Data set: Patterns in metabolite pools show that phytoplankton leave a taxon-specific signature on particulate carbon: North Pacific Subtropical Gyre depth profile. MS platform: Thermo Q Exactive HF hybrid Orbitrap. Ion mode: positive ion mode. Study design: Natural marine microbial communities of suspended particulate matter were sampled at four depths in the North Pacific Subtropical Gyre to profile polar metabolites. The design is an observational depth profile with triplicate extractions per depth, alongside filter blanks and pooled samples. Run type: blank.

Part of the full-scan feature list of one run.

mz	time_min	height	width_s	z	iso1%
274.881	0.66	9.2e6	2	1	2
400.828	0.66	7.3e6	1	-	-
402.825	0.66	6.7e6	1	1	3
460.783	0.66	4.9e6	2	1	3
458.786	0.66	4.0e6	2	-	-
528.771	0.66	3.7e6	1	-	-
148.935	0.66	3.6e6	3	-	-
526.774	0.66	2.9e6	1	-	-
586.730	0.66	2.6e6	1	-	-
336.834	0.66	2.1e6	2	-	-
654.717	0.66	1.8e6	1	-	-
644.688	0.66	1.7e6	1	-	-
530.768	0.66	1.7e6	1	-	-
584.733	0.66	1.6e6	1	-	-
588.727	0.66	1.6e6	1	-	-
712.676	0.66	1.6e6	1	-	-
646.685	0.66	1.3e6	1	-	-
150.932	0.66	1.2e6	3	-	-
714.673	0.66	1.1e6	1	-	-
770.634	0.66	1.1e6	1	-	-
656.714	0.66	1.1e6	1	-	-
652.720	0.66	1.0e6	1	-	-
780.663	0.66	1.0e6	1	-	-
772.631	0.66	1.0e6	1	-	-
642.691	0.66	8.9e5	1	-	-
278.876	0.66	8.8e5	2	-	-
710.679	0.66	6.6e5	1	-	-
830.590	0.66	6.3e5	1	-	-
216.923	0.67	4.5e7	2	1	2
410.856	0.67	1.0e7	1	1	5
342.869	0.67	9.6e6	2	1	3
468.815	0.67	4.7e6	2	-	-
480.841	0.67	4.1e6	2	-	-
470.812	0.67	4.1e6	2	-	-
538.800	0.67	3.8e6	1	-	-
536.803	0.67	3.7e6	1	-	-
604.790	0.67	3.0e6	1	-	-
606.787	0.67	2.9e6	1	-	-
596.758	0.67	2.5e6	2	-	-
664.746	0.67	2.2e6	1	-	-
594.762	0.67	1.9e6	2	-	-
662.749	0.67	1.5e6	1	-	-
732.734	0.67	1.5e6	1	-	-
722.705	0.67	1.4e6	1	-	-
472.809	0.67	1.4e6	2	-	-
540.797	0.67	1.2e6	1	-	-
598.756	0.67	1.2e6	1	-	-
730.736	0.67	1.1e6	1	-	-
346.863	0.67	1.0e6	2	-	-
414.851	0.67	9.7e5	1	-	-
608.784	0.67	8.5e5	1	-	-
724.702	0.67	8.3e5	1	-	-
720.707	0.67	8.3e5	1	-	-
173.079	0.67	6.2e5	6	-	-
219.083	0.67	6.0e5	1	-	-
352.898	0.67	1.8e7	2	1	4
420.885	0.67	1.6e7	2	1	6
284.910	0.67	1.0e7	2	1	3
478.844	0.67	6.7e6	2	-	-
546.832	0.67	5.6e6	1	-	-
614.819	0.67	4.9e6	1	-	-
682.807	0.67	3.6e6	1	-	-
548.829	0.67	3.3e6	1	-	-
616.816	0.67	3.0e6	1	-	-
750.794	0.67	2.5e6	2	-	-
684.803	0.67	2.2e6	1	-	-
672.778	0.67	2.2e6	1	-	-
674.775	0.67	2.0e6	1	-	-
740.765	0.67	1.7e6	1	-	-
820.779	0.67	1.0e6	1	-	-
137.038	0.67	8.5e5	2	-	-
292.923	0.67	6.1e5	3	-	-
488.873	0.68	1.1e7	2	1	6
556.860	0.68	8.6e6	1	1	8
624.848	0.68	7.7e6	1	1	10
692.835	0.68	5.4e6	2	1	15
760.823	0.68	3.6e6	2	-	-
818.782	0.68	1.5e6	1	-	-
762.819	0.68	9.7e5	2	1	39
437.875	0.68	7.5e5	1	-	-
573.851	0.68	7.4e5	1	-	-
505.863	0.68	7.3e5	1	-	-
658.841	0.68	7.3e5	1	-	-
830.810	0.68	6.7e5	2	-	-
620.830	0.68	6.6e5	1	-	-
134.019	0.68	6.0e5	3	-	-
236.072	0.68	8.2e6	6	1	12
828.810	0.68	2.0e6	2	-	-
277.098	0.68	1.9e6	6	1	15
663.856	0.68	1.1e6	2	1	37
731.844	0.68	1.0e6	2	1	26
595.869	0.68	1.0e6	2	1	34
896.798	0.68	7.3e5	1	-	-
641.838	0.68	6.2e5	1	-	-
243.942	0.69	4.7e6	2	-	-
272.945	0.69	4.3e6	2	1	11
379.917	0.69	3.2e6	2	-	-
447.904	0.69	2.9e6	2	-	-
408.919	0.69	2.8e6	2	1	15
340.932	0.69	2.8e6	2	1	13
